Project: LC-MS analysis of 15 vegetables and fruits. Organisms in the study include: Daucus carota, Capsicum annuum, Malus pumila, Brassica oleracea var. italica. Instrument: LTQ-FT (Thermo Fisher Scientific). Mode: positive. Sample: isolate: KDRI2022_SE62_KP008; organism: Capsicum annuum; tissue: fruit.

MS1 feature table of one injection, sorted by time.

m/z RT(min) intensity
565.782 40.96 1.5e5
864.273 40.96 9.6e4
357.118 40.96 7.1e4
387.128 40.96 6.5e4
610.265 41.03 1.3e5
567.351 41.11 7.1e4
362.648 41.20 1.9e5
499.126 41.20 1.9e4
1054.533 41.28 1.4e5
518.202 41.28 9.0e4
446.159 41.28 5.7e4
673.220 41.28 3.3e4
962.239 41.28 1.8e4
964.474 41.50 1.8e5
326.181 41.50 8.3e4
736.243 41.50 3.2e4
449.107 41.60 2.2e5
674.323 41.60 3.6e4
516.186 41.74 6.5e4
548.210 41.74 2.9e4
561.192 41.74 1.8e4
446.202 41.79 3.9e4
544.165 41.79 3.5e4
604.353 41.79 3.2e4
451.156 41.79 2.1e4
467.131 41.79 2.0e4
284.185 41.83 1.1e5
727.171 41.91 1.5e5
265.143 41.91 8.2e4
336.147 41.99 8.7e4
635.233 42.08 2.3e5
381.081 42.16 6.0e4
398.108 42.16 3.9e4
802.422 42.16 3.0e4
672.286 42.23 2.3e4
286.201 42.51 2.2e5
657.812 42.51 1.5e5
284.094 42.51 5.6e4
535.275 42.59 3.5e4
648.380 42.59 2.5e4
611.160 42.66 2.2e5
808.322 42.66 1.5e5
1079.206 42.66 1.1e5
561.173 42.66 6.1e4
545.199 42.66 4.2e4
291.145 42.66 4.1e4
614.737 42.66 3.4e4
613.852 42.66 3.3e4
750.203 42.66 3.0e4
336.191 42.66 2.6e4
1120.600 42.66 1.8e4
343.154 42.73 2.2e5
505.207 42.73 2.1e5
325.143 42.73 1.4e5
883.288 42.73 2.8e4
657.346 42.78 1.6e5
313.154 42.78 5.0e4
597.181 42.78 4.3e4
435.128 42.78 2.3e4
715.355 42.85 1.7e5
304.121 42.85 4.8e4
695.349 42.85 4.0e4
512.270 42.85 3.2e4
242.583 42.85 2.4e4
363.141 42.92 1.4e5
1185.519 42.92 1.3e5
568.274 42.92 6.8e4
757.400 42.92 5.3e4
386.238 42.92 4.9e4
443.134 42.92 3.5e4
721.239 42.92 2.8e4
325.186 42.92 2.6e4
347.167 42.97 1.6e5
609.219 42.97 3.0e4
284.095 43.02 7.3e4
608.384 43.08 5.0e4
598.285 43.08 3.4e4
521.379 43.08 3.0e4
378.177 43.08 2.6e4
336.191 43.15 1.6e5
394.197 43.15 1.1e5
450.179 43.15 1.0e5
610.287 43.25 1.8e5
760.323 43.25 1.6e5
419.191 43.25 5.1e4
401.180 43.25 5.1e4
570.291 43.25 5.0e4
744.301 43.25 4.4e4
316.100 43.40 1.2e5
708.360 43.40 1.1e5
631.196 43.40 4.9e4
611.160 43.40 4.7e4
353.134 43.40 4.5e4
964.823 43.40 2.0e4
535.107 43.47 5.7e4
345.154 43.47 4.6e4
1185.519 43.54 1.1e5
831.218 43.54 5.4e4
595.202 43.54 5.1e4
699.175 43.54 5.0e4
441.138 43.54 4.2e4
748.645 43.54 2.2e4
866.348 43.62 1.9e5
448.160 43.62 7.1e4
764.370 43.62 5.0e4
791.405 43.62 4.0e4
292.157 43.62 3.9e4
1244.635 43.68 9.5e4
1243.624 43.68 6.8e4
565.191 43.75 3.1e4
942.418 43.82 2.5e5
745.328 43.82 1.9e5
262.111 43.82 1.5e5
583.275 43.82 7.9e4
926.394 43.82 6.5e4
763.337 43.82 5.6e4
727.318 43.82 4.4e4
591.179 43.82 4.4e4
652.411 43.82 3.2e4
863.356 43.87 3.4e4
317.211 43.93 2.6e5
659.328 43.93 2.3e5
299.200 43.93 1.2e5
497.274 43.93 1.1e5
335.222 43.93 8.4e4
505.176 43.93 6.8e4
472.175 43.93 6.5e4
439.172 43.93 4.6e4
641.312 43.93 4.4e4
803.369 43.93 4.1e4
843.094 43.93 3.8e4
487.166 43.93 3.1e4
623.306 43.93 2.3e4
615.791 43.93 1.9e4
877.356 43.98 4.5e4
433.113 43.98 3.7e4
462.257 43.98 3.0e4
671.963 43.98 2.9e4
846.065 43.98 2.0e4
450.179 43.98 2.0e4
304.121 44.04 1.2e5
827.190 44.04 5.3e4
518.202 44.04 4.8e4
883.125 44.04 1.8e4
380.191 44.11 2.4e5
408.223 44.11 9.5e4
385.146 44.11 7.5e4
201.112 44.11 6.1e4
889.344 44.11 3.0e4
888.424 44.18 6.9e4
401.120 44.18 4.9e4
520.215 44.24 1.2e5
706.277 44.24 6.8e4
704.327 44.24 3.9e4
273.076 44.24 3.2e4
1012.457 44.30 5.5e4
1087.445 44.30 4.5e4
435.128 44.30 4.0e4
321.108 44.30 2.6e4
600.267 44.30 2.0e4
409.222 44.30 1.8e4
563.187 44.39 6.7e4
484.181 44.39 4.0e4
802.421 44.46 2.4e5
1203.527 44.46 8.4e4
345.154 44.46 5.1e4
1119.545 44.56 2.2e5
1110.536 44.56 1.5e5
686.374 44.56 7.9e4
759.417 44.56 6.2e4
775.412 44.56 5.4e4
613.357 44.56 5.0e4
903.779 44.56 4.6e4
631.367 44.56 4.3e4
630.260 44.56 3.7e4
495.243 44.56 3.6e4
793.421 44.63 1.4e5
776.843 44.63 3.5e4
826.388 44.68 2.2e5
569.186 44.76 2.4e5
465.103 44.76 9.9e4
363.165 44.76 3.9e4
309.133 44.76 3.2e4
570.254 44.85 4.7e4
564.239 44.85 3.2e4
595.166 44.92 1.1e5
610.322 44.92 6.2e4
328.175 44.95 3.4e4
937.377 44.95 3.1e4
947.373 44.99 2.1e5
970.457 44.99 1.9e5
963.349 44.99 1.7e5
952.349 44.99 1.7e5
659.328 44.99 1.6e5
757.219 44.99 9.3e4
944.863 44.99 8.8e4
249.060 44.99 8.4e4
945.451 44.99 7.6e4
335.146 44.99 7.5e4
612.644 44.99 7.2e4
490.159 44.99 5.7e4
951.856 44.99 5.6e4
221.190 44.99 5.1e4
962.244 44.99 4.9e4
615.791 44.99 3.8e4
670.710 44.99 3.5e4
847.064 44.99 3.5e4
610.567 44.99 3.2e4
925.652 44.99 2.9e4
611.957 44.99 2.4e4
925.944 44.99 2.2e4
673.641 44.99 1.8e4
747.860 44.99 1.7e4
709.306 45.03 1.9e5
871.359 45.03 1.3e5
547.254 45.03 1.2e5
1087.446 45.03 1.2e5
474.203 45.03 1.2e5
573.167 45.03 1.1e5
675.749 45.03 9.4e4
677.021 45.03 8.9e4
986.445 45.03 8.4e4
691.296 45.03 7.8e4
748.641 45.03 7.2e4
674.482 45.03 6.7e4
601.286 45.03 6.5e4
747.086 45.03 6.3e4
978.300 45.03 6.3e4
641.315 45.03 6.2e4
959.678 45.03 5.0e4
358.237 45.03 4.9e4
968.446 45.03 4.7e4
393.102 45.03 4.6e4
203.179 45.03 4.5e4
950.366 45.03 4.4e4
524.070 45.03 4.0e4
290.087 45.03 4.0e4
967.429 45.03 3.8e4
271.205 45.03 3.6e4
611.604 45.03 2.9e4
841.121 45.03 2.9e4
676.595 45.03 2.7e4
249.206 45.03 2.6e4
281.190 45.03 2.5e4
969.326 45.03 2.4e4
231.050 45.03 2.3e4
219.101 45.09 1.1e5
523.217 45.09 1.1e5
482.172 45.09 8.8e4
979.311 45.09 8.3e4
237.112 45.09 6.0e4
623.305 45.09 5.3e4
751.768 45.09 3.8e4
540.244 45.14 9.8e4
468.207 45.14 3.8e4
598.271 45.21 5.9e4
674.081 45.21 2.6e4
625.176 45.28 1.3e5
721.241 45.28 1.1e5
614.362 45.28 1.0e5
575.182 45.28 8.3e4
569.186 45.28 5.8e4
673.825 45.28 4.4e4
741.405 45.28 4.1e4
1064.573 45.28 3.1e4
595.349 45.28 2.5e4
1222.575 45.32 2.1e5
467.300 45.32 9.7e4
1187.536 45.32 9.5e4
485.310 45.32 5.4e4
697.159 45.32 4.6e4
641.324 45.32 4.4e4
695.295 45.32 4.1e4
622.248 45.32 3.6e4
627.336 45.32 3.5e4
853.348 45.32 3.4e4
425.232 45.32 3.0e4
287.237 45.32 2.7e4
692.300 45.32 2.2e4
910.380 45.32 2.0e4
574.227 45.32 1.8e4
1122.352 45.32 1.8e4
443.243 45.37 1.3e5
1210.501 45.37 1.2e5
710.311 45.37 6.9e4
722.287 45.42 2.0e5
1230.518 45.42 7.9e4
419.171 45.42 5.9e4
640.369 45.42 5.9e4
742.310 45.48 2.2e5
725.193 45.48 9.6e4
401.160 45.48 7.8e4
771.271 45.48 7.5e4
609.217 45.48 6.3e4
611.161 45.54 1.1e5
853.374 45.54 9.1e4
665.137 45.61 8.1e4
287.055 45.61 2.9e4
762.093 45.61 2.8e4
668.047 45.61 2.6e4
666.907 45.61 2.0e4
630.261 45.68 2.0e5
311.128 45.68 1.3e5
538.228 45.68 8.7e4
699.264 45.68 6.1e4
341.138 45.68 6.1e4
750.202 45.68 5.4e4
964.829 45.68 4.0e4
671.963 45.68 3.7e4
681.249 45.68 3.0e4
613.690 45.68 2.3e4
750.991 45.68 2.2e4
1279.591 45.74 7.5e4
1099.521 45.74 5.0e4
271.099 45.74 4.0e4
921.473 45.74 3.0e4
789.227 45.74 2.4e4
839.397 45.79 1.5e5
940.403 45.79 1.3e5
793.420 45.79 1.1e5
533.202 45.79 9.4e4
905.363 45.79 5.5e4
934.510 45.79 1.9e4
937.462 45.91 7.9e4
829.196 45.91 2.4e4
446.195 45.91 2.3e4
985.447 45.98 7.9e4
1002.481 45.98 5.4e4
472.175 45.98 3.0e4
512.270 46.05 2.1e5
495.243 46.05 1.8e5
333.191 46.05 8.3e4
823.395 46.05 4.1e4
517.227 46.05 3.0e4
590.259 46.05 2.1e4
555.224 46.05 1.8e4
800.373 46.11 2.0e5
1098.549 46.11 8.5e4
883.292 46.11 8.1e4
371.206 46.11 7.6e4
741.405 46.11 7.6e4
810.449 46.11 6.6e4
737.234 46.11 6.2e4
739.390 46.11 5.1e4
1045.343 46.11 3.9e4
687.358 46.11 3.2e4
677.336 46.11 2.4e4
1256.593 46.11 2.1e4
927.405 46.16 7.9e4
944.433 46.16 6.8e4
608.377 46.16 4.8e4
509.290 46.16 3.8e4
356.149 46.16 3.7e4
319.226 46.16 2.1e4
1233.532 46.16 2.0e4
815.225 46.21 1.6e5
780.365 46.21 1.3e5
683.181 46.21 1.0e5
497.274 46.21 4.8e4
1068.468 46.21 4.8e4
763.339 46.21 3.9e4
317.211 46.21 3.8e4
854.383 46.21 2.3e4
503.191 46.27 1.8e5
670.216 46.27 1.2e5
299.201 46.27 2.3e4
706.280 46.34 1.4e5
468.207 46.34 1.2e5
746.192 46.34 1.1e5
433.209 46.34 8.0e4
876.345 46.34 2.5e4
403.042 46.34 2.4e4
426.140 46.34 2.0e4
903.457 46.41 9.1e4
1331.582 46.41 7.0e4
617.227 46.41 3.3e4
1120.600 46.41 3.1e4
410.145 46.41 3.1e4
702.258 46.41 2.2e4
198.185 46.41 2.1e4
759.416 46.45 1.8e5
269.226 46.45 1.0e5
629.229 46.45 9.0e4
467.302 46.45 7.7e4
677.021 46.45 6.2e4
899.286 46.45 6.2e4
674.482 46.45 5.3e4
778.417 46.45 4.7e4
843.096 46.45 4.5e4
721.239 46.45 4.1e4
964.819 46.45 3.9e4
305.247 46.45 3.8e4
697.342 46.45 2.5e4
424.123 46.45 2.2e4
753.231 46.45 2.2e4
629.353 46.49 1.9e5
595.348 46.49 1.7e5
1023.467 46.49 1.5e5
1041.476 46.49 1.4e5
937.463 46.49 1.3e5
